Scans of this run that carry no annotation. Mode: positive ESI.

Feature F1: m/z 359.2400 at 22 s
peak_mz: 86.0966,359.2356,147.1129,70.0655,72.0811,185.1650,130.0864,129.1024,84.0810,175.1192,225.1714,157.1337,60.0561,112.0870,147.0766,260.1969,342.2137,116.0707,183.1492,130.0500,213.1600,157.1080,200.1393,288.2028,110.0714,158.0927,115.0867,271.1756,84.0446,140.0820,156.0771,87.0554,185.1297,88.0759,270.1926,71.0689
I(rel): 100.0,86.1,70.3,63.3,57.7,46.1,43.4,38.2,36.6,29.8,17.4,15.9,15.5,14.9,13.7,12.4,10.0,10.0,9.9,9.8,9.4,8.9,7.8,7.8,7.2,7.0,6.8,6.0,5.6,5.2,5.0,4.0,3.8,3.7,3.6,3.6

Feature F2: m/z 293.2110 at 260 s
peak_mz: 293.2096,95.0493,151.1123,275.2008,95.0857,163.1123,81.0701,149.0970,93.0701,67.0546,107.0857,55.0548,223.1326,83.0858,71.0860,119.0857,109.0649,165.1286,121.1010,123.0808,109.1016,183.1171,177.1274,99.0809,91.0546,79.0546,133.1012,117.0703,105.0697,69.0703
I(rel): 100.0,35.9,29.4,20.3,17.5,15.4,14.3,12.8,12.4,12.2,12.0,11.6,10.0,7.0,6.3,6.0,5.8,5.8,5.7,5.5,5.2,4.7,4.5,4.3,4.0,3.8,3.6,3.4,3.3,3.0

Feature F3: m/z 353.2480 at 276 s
peak_mz: 353.2435,235.1486,271.1694,253.1590,335.2374,317.2267,297.1850,143.0858,225.1642,285.1851,245.1538,157.1015,243.1382,95.0856,209.1328,145.1014,83.0858,169.1015,211.1483,183.1172,197.1327,227.1436,249.1642,199.1485,307.2422,171.1170,261.1637,185.1328,193.1014,223.1484,123.0806,85.0650,336.2405,272.1728,81.0702,159.1172
I(rel): 100.0,72.7,68.9,56.3,55.2,39.1,33.6,31.6,22.0,21.0,18.8,16.6,16.0,14.7,14.4,14.2,13.9,12.8,11.7,11.6,11.3,11.2,10.7,10.3,9.3,9.2,8.6,8.3,6.9,6.7,6.6,6.5,6.5,6.4,6.3,6.1

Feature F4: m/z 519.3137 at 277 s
peak_mz: 519.3154,447.2932,148.0043,395.2561,86.0965,448.2989,484.2423,343.1880,260.2647,441.9112,115.8982,52.0660
I(rel): 100.0,85.3,45.3,17.7,11.1,5.7,4.1,4.0,3.2,3.1,2.5,1.8

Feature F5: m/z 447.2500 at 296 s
peak_mz: 447.2448,411.2221,429.2333,393.2109,410.1856,412.2266,174.9908,391.1581,430.2355,428.1986,176.9851,408.1721,203.0214,88.0395,427.1801,394.2173,205.0172,390.1675,389.1618
I(rel): 100.0,34.4,24.6,13.2,4.6,4.3,3.0,2.8,2.7,2.5,2.3,2.1,1.1,0.9,0.9,0.8,0.8,0.8,0.7

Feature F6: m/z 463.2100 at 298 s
peak_mz: 409.1833,427.1937,407.1673,445.2042,126.0221,463.2144,410.1871,339.2687,208.0641,389.1571,428.1979,215.1802,161.1332,425.1763,393.1538,405.1537,321.2590,446.2071,107.0859,121.1015,133.1017,135.1169,95.0858,109.1013,408.1802,361.1636,81.0702,211.1489,147.1171,93.0703,229.1588,337.2526,149.1331,213.1640,355.1360,203.1438
I(rel): 100.0,59.9,27.7,25.8,25.6,12.7,12.6,9.0,7.5,7.4,6.5,5.9,5.7,5.5,5.5,5.1,4.8,4.5,4.4,4.3,4.2,4.1,4.1,4.1,4.0,3.9,3.9,3.7,3.4,3.3,3.3,3.3,3.3,3.2,3.1,3.1

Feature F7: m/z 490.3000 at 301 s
peak_mz: 490.2969,80.9482,82.9451,146.0677,348.0678,292.9327
I(rel): 100.0,31.5,10.3,5.4,5.2,5.1

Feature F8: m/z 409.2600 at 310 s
peak_mz: 409.2574,109.1012,81.0701,72.0812,85.0292,67.0548,105.0704,320.2967,133.1011,71.0858,112.1124,119.0858,80.9445,123.9013
I(rel): 100.0,8.0,6.1,5.4,5.3,4.6,4.4,4.4,4.4,4.3,4.0,3.7,3.3,3.2

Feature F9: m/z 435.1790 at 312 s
peak_mz: 435.1792,125.9360,62.9822,126.9439,261.1085,159.0749,261.1469,369.4002,175.0714,65.9326,99.8758,89.9984,59.9307
I(rel): 100.0,34.1,26.9,15.8,6.3,5.7,4.7,4.7,4.6,3.9,3.7,3.5,3.0

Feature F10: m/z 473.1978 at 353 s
peak_mz: 473.1987,172.9526,319.1946,337.2056,455.1875,210.9682,228.9790,154.9419,190.9629,136.9314,399.1607,456.1921,320.1988,246.9892,192.9581,417.1719,335.1906,338.2091,413.1766
I(rel): 100.0,49.8,44.2,39.1,33.6,29.2,27.4,27.2,11.4,9.2,5.6,3.3,3.0,2.9,2.9,2.1,1.1,1.1,1.0

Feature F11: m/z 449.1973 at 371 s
peak_mz: 449.1983,172.9526,154.9418,228.9788,210.9682,190.9631,431.1870,136.9313,393.1713,246.9886,313.2050,192.9577,375.1642,331.2157,212.9837
I(rel): 100.0,81.4,45.9,45.4,39.3,21.8,11.7,11.2,10.2,7.1,5.4,4.6,3.3,2.3,1.8

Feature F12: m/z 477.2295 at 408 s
peak_mz: 477.2299,172.9527,228.9791,154.9420,210.9685,190.9633,136.9314,459.2190,246.9897,421.2040,341.2375,192.9579,403.1923,212.9839,85.0286,137.0002
I(rel): 100.0,80.7,43.3,40.6,38.2,24.3,12.3,10.8,8.8,8.5,7.6,4.8,3.3,2.9,2.8,2.4

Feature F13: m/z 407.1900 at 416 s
peak_mz: 333.1517,331.1359,334.1551,155.0108,183.0426,329.1199,281.0997,362.2383,98.9844,123.0445,55.9351,283.1172,335.7116,102.9336
I(rel): 100.0,15.8,13.9,12.0,9.9,9.5,4.8,3.7,2.7,2.5,2.3,2.2,2.2,2.1

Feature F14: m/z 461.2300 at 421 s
peak_mz: 172.9523,154.9422,190.9630,443.2227,228.9786,210.9681,136.9314,319.9750
I(rel): 100.0,50.0,41.6,32.3,18.2,12.2,12.2,8.5

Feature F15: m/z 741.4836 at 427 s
peak_mz: 311.1895,293.1788,367.2163,413.2217,329.2002,312.1934,414.2261,368.2224,294.1816,104.1077
I(rel): 100.0,38.6,27.3,16.1,13.1,9.7,2.3,2.3,2.2,2.1

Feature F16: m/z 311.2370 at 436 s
peak_mz: 311.2333,293.2265,69.0703,81.0702,95.0856,83.0858,67.0548,97.1014,121.1015,135.1171,57.0705,55.0548,93.0702,109.1015,223.1493,107.0856,57.0341,227.1793,195.1172,169.1018,185.1328,213.1638,171.1172,209.1330,79.0546,159.0808,211.1487,267.2106,201.1649,181.1017,237.1644,145.1016,251.1800,143.0859,159.1172,157.1015
I(rel): 100.0,36.3,25.4,24.4,21.1,21.0,15.9,15.4,14.0,12.7,12.2,11.6,11.1,10.3,10.2,9.3,8.9,8.2,7.4,7.2,6.8,6.7,6.7,6.7,6.4,6.2,6.2,6.2,6.0,5.8,5.6,5.5,5.4,5.3,5.3,5.3

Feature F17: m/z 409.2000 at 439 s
peak_mz: 335.1674,333.1515,336.1704,331.1357,237.0578,255.0675,409.2044,283.1157,169.0264,353.1784,334.1576,351.1622,146.9744,113.0001,90.9478,281.0991
I(rel): 100.0,24.5,11.0,7.8,3.9,3.9,3.7,3.5,3.0,2.9,2.7,2.6,2.3,2.2,2.1,2.0

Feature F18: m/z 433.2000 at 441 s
peak_mz: 359.1677,169.0264,113.0000,165.0005,357.1522,360.1718,168.9951,209.0263,90.9480,415.1926,149.0053,134.9890,175.0206,211.0060,189.0366,192.9949,183.0111,166.9796,227.0543,81.0705,201.0373,341.1576,241.0688,165.9719,180.9948,108.9591,170.0293,138.9843,184.9902,154.9793,72.9376,91.0543,67.0546,425.8448,69.0704,358.1656
I(rel): 100.0,62.8,32.4,14.3,11.6,10.9,9.7,8.5,7.7,5.2,4.4,4.2,4.2,4.2,3.9,3.9,3.8,3.6,3.4,3.3,3.1,3.1,3.0,3.0,2.9,2.9,2.9,2.8,2.7,2.6,2.6,2.6,2.5,2.5,2.5,2.5

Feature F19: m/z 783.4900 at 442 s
peak_mz: 337.2053,319.1948,393.2318,184.0733,320.1974,429.2079,338.2087,394.2343,331.1760,355.1719,360.2200,86.0967,770.1819,436.0714,93.9781
I(rel): 100.0,99.9,45.8,17.6,12.3,10.6,8.5,3.9,3.7,3.7,3.6,3.0,2.5,2.1,2.1

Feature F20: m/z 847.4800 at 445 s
peak_mz: 254.9718,335.1678,493.2028,226.9407,216.9568,272.9832,409.2053,244.9515,188.9250,437.1766,494.2054,511.2156,845.9652,333.1537,59.0136,294.3292,474.1378,199.8407,225.8304,145.8503,69.0705,53.9636
I(rel): 100.0,64.4,44.2,41.0,38.6,28.2,22.2,19.9,11.7,11.4,7.8,6.7,6.2,5.9,5.5,5.5,5.3,5.2,5.2,4.9,4.4,4.0

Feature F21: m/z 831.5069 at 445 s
peak_mz: 200.9838,477.2290,218.9946,238.9994,449.1983,257.0092,182.9730,319.1945,439.2133,210.9680,86.0966,438.0322,421.2058,431.1890,242.9942,275.0207,696.5175,337.2048,510.3313,222.0268,80.9438,88.9606,53.0498
I(rel): 100.0,53.9,49.2,38.6,33.5,29.2,14.9,6.4,5.8,5.6,5.5,5.1,5.1,4.8,4.7,4.7,4.6,4.5,4.2,3.9,3.8,3.6,3.1

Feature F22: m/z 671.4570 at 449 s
peak_mz: 317.1794,319.1945,337.2052,335.1894,318.1830,393.2299
I(rel): 100.0,29.7,26.0,21.1,10.7,8.5

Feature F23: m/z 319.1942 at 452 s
peak_mz: 319.1951,56.9653,199.6302,64.6206,238.6588,70.4735,54.5353
I(rel): 100.0,14.4,7.8,6.3,6.1,5.0,4.4

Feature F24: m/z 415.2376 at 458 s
peak_mz: 313.2050,331.2158,295.1942,314.2097,369.2325,415.2388,149.0123,131.0020
I(rel): 100.0,41.7,16.3,8.6,6.4,5.4,3.4,3.1

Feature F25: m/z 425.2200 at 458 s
peak_mz: 186.9474,329.1771,184.9518,90.9479,146.9744,55.9349,129.9715,151.9773,310.1590,347.1900,72.9376,168.9800,166.9857,113.9764,200.0123,204.9586,327.1637,128.9638,309.1527,133.9665,95.0857,71.0860,131.9872,144.9584,342.1492,108.9581,205.9876,214.0285,311.1665,187.9763,81.0706,185.9987,243.9160,210.0355,125.9609,73.9451
I(rel): 100.0,25.6,14.9,14.5,13.4,11.4,11.2,11.1,10.5,10.3,10.3,9.7,9.0,5.3,5.1,5.0,4.3,4.0,3.7,3.6,3.6,3.6,3.5,3.4,3.4,3.3,3.2,3.1,3.1,2.8,2.6,2.5,2.5,2.5,2.3,2.2

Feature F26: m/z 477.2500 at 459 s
peak_mz: 403.2150,164.9848,329.1781,221.0115,146.9739,347.1892,309.1505,203.0005,313.2738,311.1671,327.1631,116.9634,404.2196,71.0859,191.0007,57.0705,385.2041,330.1803,134.9742,137.0001,155.0108
I(rel): 100.0,93.5,51.1,20.1,19.6,13.7,9.9,9.4,9.0,7.8,7.8,7.3,7.2,5.0,4.9,4.7,4.6,2.9,2.8,2.6,2.6

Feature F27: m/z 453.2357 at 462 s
peak_mz: 453.2357,421.2106,62.9822,156.9641,124.9377,345.0019,152.8165,92.9609
I(rel): 100.0,60.0,39.6,29.7,11.7,5.5,5.4,4.4

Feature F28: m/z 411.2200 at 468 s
peak_mz: 337.1828,355.1938,335.1671,113.0000,333.1512,146.9741,338.1853,411.2204,356.1958,169.0264,353.1783,336.1707,90.9479,255.0687,257.0833,75.0445,237.0567,378.2110,71.0860,57.0704,331.1355,81.0700,165.0363,69.0702,83.0857,72.9374,193.0674,179.0520,85.1013,170.0299,57.0340,164.9849
I(rel): 100.0,85.3,55.9,17.8,13.7,10.3,8.3,8.3,8.1,7.4,6.4,6.3,5.2,5.1,4.8,4.5,4.0,4.0,4.0,3.8,3.4,3.2,3.0,2.9,2.9,2.8,2.4,2.4,2.3,2.1,2.1,2.0

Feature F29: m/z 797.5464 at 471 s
peak_mz: 339.2215,321.2101,395.2472,441.2543,340.2241,322.2141,184.0728,731.5516,357.2320,73.0282
I(rel): 100.0,64.3,26.6,16.7,9.4,3.8,2.6,2.5,2.5,2.0

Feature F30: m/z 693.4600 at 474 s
peak_mz: 337.1678,189.0061,225.0421,203.0219,174.9900,185.0107,239.0574,413.2225,170.9957,335.1547,338.1732,199.0268,181.0526,169.0160,211.0268,201.0058,195.0683,213.0426,155.0006,253.0746,167.0371,131.0001,157.0161,245.0333,185.0484,229.0374,171.0322,217.0381,153.0216,259.0488,231.0162,183.0316,209.0854,356.1938,223.0986,223.0265
I(rel): 100.0,61.6,26.9,21.2,17.4,14.4,14.0,13.1,11.9,11.9,9.7,9.5,9.4,9.3,8.1,7.8,7.7,7.5,7.2,6.9,4.5,4.4,4.3,4.0,3.7,3.5,3.5,3.5,3.4,3.4,3.3,2.9,2.7,2.6,2.6,2.5

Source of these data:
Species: Mus musculus
MS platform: Q Exactive
Sample: extract: methanol-water (1:1); method: reverse phase C18, positive ESI, Q Exactive; material: jejunum
Title: ABX 3D Mouse Plates 1-16
Keywords: 3DMouse
